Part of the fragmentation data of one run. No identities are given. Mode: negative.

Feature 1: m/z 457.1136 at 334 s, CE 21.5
| m/z | rel. int. |
|---|---|
| 425.1237 | 100 |
| 83.0488 | 16 |
| 201.0760 | 6 |
| 255.2328 | 6 |
| 127.0393 | 5 |
| 158.9750 | 4 |
| 219.0876 | 4 |
| 145.0499 | 3 |
| 191.8565 | 3 |
| 272.0244 | 2 |
| 59.0067 | 2 |
| 115.9192 | 2 |
| 233.1985 | 2 |

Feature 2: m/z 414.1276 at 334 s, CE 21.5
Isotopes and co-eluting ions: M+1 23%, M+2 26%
| m/z | rel. int. |
|---|---|
| 379.1583 | 100 |
| 134.8929 | 25 |
| 99.9243 | 6 |
| 378.1519 | 6 |

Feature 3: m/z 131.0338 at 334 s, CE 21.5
| m/z | rel. int. |
|---|---|
| 113.9248 | 100 |
| 99.9243 | 24 |
| 87.0435 | 16 |
| 70.9043 | 13 |
| 131.0337 | 9 |
| 85.0642 | 6 |
| 98.9376 | 6 |

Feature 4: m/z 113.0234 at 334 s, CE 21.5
| m/z | rel. int. |
|---|---|
| 68.9942 | 100 |

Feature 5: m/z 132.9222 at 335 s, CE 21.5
| m/z | rel. int. |
|---|---|
| 115.9193 | 100 |
| 132.9222 | 21 |
| 100.9321 | 10 |
| 116.9195 | 4 |

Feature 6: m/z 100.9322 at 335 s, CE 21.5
| m/z | rel. int. |
|---|---|
| 100.9321 | 100 |
| 99.9243 | 21 |
| 100.9247 | 13 |
| 100.8994 | 1 |

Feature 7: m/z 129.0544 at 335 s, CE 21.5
| m/z | rel. int. |
|---|---|
| 99.9244 | 100 |
| 85.0281 | 44 |
| 84.9373 | 21 |

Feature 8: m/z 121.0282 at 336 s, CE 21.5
| m/z | rel. int. |
|---|---|
| 121.0282 | 100 |
| 70.8036 | 9 |
| 70.8079 | 5 |
| 94.0285 | 3 |
| 50.2159 | 2 |
| 89.5320 | 2 |
| 108.8264 | 2 |
| 58.7351 | 2 |
| 56.0914 | 2 |
| 69.7161 | 2 |

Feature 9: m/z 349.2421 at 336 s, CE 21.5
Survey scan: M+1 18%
| m/z | rel. int. |
|---|---|
| 349.2414 | 100 |
| 303.2328 | 11 |
| 299.2379 | 6 |
| 340.8585 | 6 |
| 118.9348 | 5 |
| 230.8851 | 5 |
| 52.8924 | 5 |
| 113.9258 | 5 |

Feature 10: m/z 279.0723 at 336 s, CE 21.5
| m/z | rel. int. |
|---|---|
| 129.0179 | 100 |

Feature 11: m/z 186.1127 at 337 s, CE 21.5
| m/z | rel. int. |
|---|---|
| 186.1126 | 100 |
| 125.0958 | 65 |
| 158.8920 | 14 |
| 142.8972 | 7 |
| 142.0944 | 5 |
| 99.9244 | 5 |

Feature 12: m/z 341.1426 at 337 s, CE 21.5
| m/z | rel. int. |
|---|---|
| 341.1426 | 100 |
| 146.9224 | 20 |
| 149.9360 | 16 |
| 192.9283 | 14 |
| 193.9263 | 14 |
| 206.8735 | 13 |
| 116.9272 | 12 |
| 71.0425 | 9 |
| 207.8714 | 9 |
| 222.8399 | 8 |
| 269.2850 | 8 |
| 267.2701 | 5 |
| 158.9744 | 5 |
| 90.9320 | 4 |

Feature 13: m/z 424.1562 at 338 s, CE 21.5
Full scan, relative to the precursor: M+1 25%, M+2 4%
| m/z | rel. int. |
|---|---|
| 379.1584 | 100 |
| 99.9243 | 71 |
| 144.9223 | 48 |
| 115.9194 | 40 |
| 100.9322 | 19 |
| 116.9271 | 4 |

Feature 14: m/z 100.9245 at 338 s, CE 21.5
| m/z | rel. int. |
|---|---|
| 100.9322 | 100 |
| 99.9244 | 27 |
| 100.9247 | 23 |
| 100.9660 | 1 |
| 100.9021 | 1 |

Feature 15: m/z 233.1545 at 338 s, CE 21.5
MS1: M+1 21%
| m/z | rel. int. |
|---|---|
| 233.1542 | 100 |
| 83.0487 | 2 |
| 129.0185 | 1 |

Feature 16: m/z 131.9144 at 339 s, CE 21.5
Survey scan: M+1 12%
| m/z | rel. int. |
|---|---|
| 115.9194 | 100 |
| 99.9243 | 7 |
| 100.9323 | 6 |

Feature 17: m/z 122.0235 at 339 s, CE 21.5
| m/z | rel. int. |
|---|---|
| 122.0233 | 100 |
| 94.0283 | 43 |
| 53.9788 | 10 |

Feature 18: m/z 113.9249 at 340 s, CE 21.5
| m/z | rel. int. |
|---|---|
| 113.9249 | 100 |
| 68.9943 | 22 |
| 69.9976 | 21 |
| 97.9298 | 11 |
| 67.0532 | 1 |

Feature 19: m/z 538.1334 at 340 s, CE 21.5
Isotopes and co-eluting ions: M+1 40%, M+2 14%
| m/z | rel. int. |
|---|---|
| 200.8583 | 100 |
| 99.9244 | 94 |
| 199.8506 | 82 |
| 379.1582 | 46 |
| 338.1196 | 15 |
| 258.9005 | 15 |
| 126.9994 | 14 |
| 143.9917 | 14 |
| 531.8786 | 14 |
| 174.1946 | 13 |

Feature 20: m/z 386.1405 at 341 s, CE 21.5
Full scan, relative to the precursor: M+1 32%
| m/z | rel. int. |
|---|---|
| 341.1425 | 100 |
| 99.9243 | 58 |
| 144.9222 | 41 |
| 115.9193 | 39 |
| 199.8503 | 11 |
| 100.9321 | 9 |
| 181.9702 | 7 |
| 116.9273 | 6 |
| 54.9780 | 5 |
| 50.9653 | 5 |

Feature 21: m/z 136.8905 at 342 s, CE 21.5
| m/z | rel. int. |
|---|---|
| 136.8905 | 100 |
| 93.0332 | 11 |
| 70.8621 | 10 |
| 77.4012 | 2 |
| 71.5025 | 2 |
| 70.3945 | 2 |
| 73.1593 | 2 |
| 107.2261 | 2 |

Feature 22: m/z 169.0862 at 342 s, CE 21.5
| m/z | rel. int. |
|---|---|
| 125.0959 | 100 |
| 69.9925 | 42 |
| 169.0862 | 37 |
| 125.0593 | 6 |
| 69.9885 | 6 |
| 97.0642 | 5 |

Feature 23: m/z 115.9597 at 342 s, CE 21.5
| m/z | rel. int. |
|---|---|
| 99.9244 | 100 |
| 69.9087 | 15 |
| 69.9044 | 7 |

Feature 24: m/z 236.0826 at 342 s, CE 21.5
| m/z | rel. int. |
|---|---|
| 178.0402 | 100 |
| 176.0242 | 94 |
| 103.9187 | 37 |
| 236.0832 | 35 |
| 174.0098 | 22 |
| 145.9293 | 20 |
| 87.9242 | 20 |
| 164.1184 | 16 |
| 91.9298 | 16 |
| 166.1937 | 15 |

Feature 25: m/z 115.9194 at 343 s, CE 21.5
| m/z | rel. int. |
|---|---|
| 115.9194 | 100 |
| 99.9244 | 11 |
| 70.8687 | 2 |

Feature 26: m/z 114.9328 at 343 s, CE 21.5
| m/z | rel. int. |
|---|---|
| 114.9327 | 100 |
| 99.9243 | 74 |
| 97.9299 | 10 |
| 68.9942 | 9 |

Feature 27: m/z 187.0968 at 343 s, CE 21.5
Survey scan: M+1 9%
| m/z | rel. int. |
|---|---|
| 187.0969 | 100 |
| 125.0959 | 48 |
| 159.8929 | 8 |
| 158.8925 | 6 |
| 113.9251 | 5 |
| 143.8981 | 5 |
| 142.8971 | 4 |
| 99.9243 | 3 |
| 126.0991 | 3 |
| 116.9268 | 3 |
| 115.9193 | 3 |
| 125.0592 | 3 |
| 143.1064 | 2 |
| 98.9382 | 2 |

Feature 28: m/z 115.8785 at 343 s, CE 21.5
| m/z | rel. int. |
|---|---|
| 99.9244 | 100 |

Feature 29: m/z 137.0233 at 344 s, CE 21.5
| m/z | rel. int. |
|---|---|
| 137.0232 | 100 |
| 93.0330 | 93 |
| 124.9778 | 21 |

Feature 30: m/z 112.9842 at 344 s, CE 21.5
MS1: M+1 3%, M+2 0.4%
| m/z | rel. int. |
|---|---|
| 68.9943 | 100 |
| 112.9842 | 9 |

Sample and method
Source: Solanum lycopersicum
Mass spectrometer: Thermo Q Exactive Plus Orbitrap
Study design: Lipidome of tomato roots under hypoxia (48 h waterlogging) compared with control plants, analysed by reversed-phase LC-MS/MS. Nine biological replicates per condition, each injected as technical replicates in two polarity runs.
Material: roots
Treatment: hypoxia (48 h waterlogging)
Method: C30 reversed phase, negative mode
Extract: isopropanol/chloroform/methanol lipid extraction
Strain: Moneymaker
Study: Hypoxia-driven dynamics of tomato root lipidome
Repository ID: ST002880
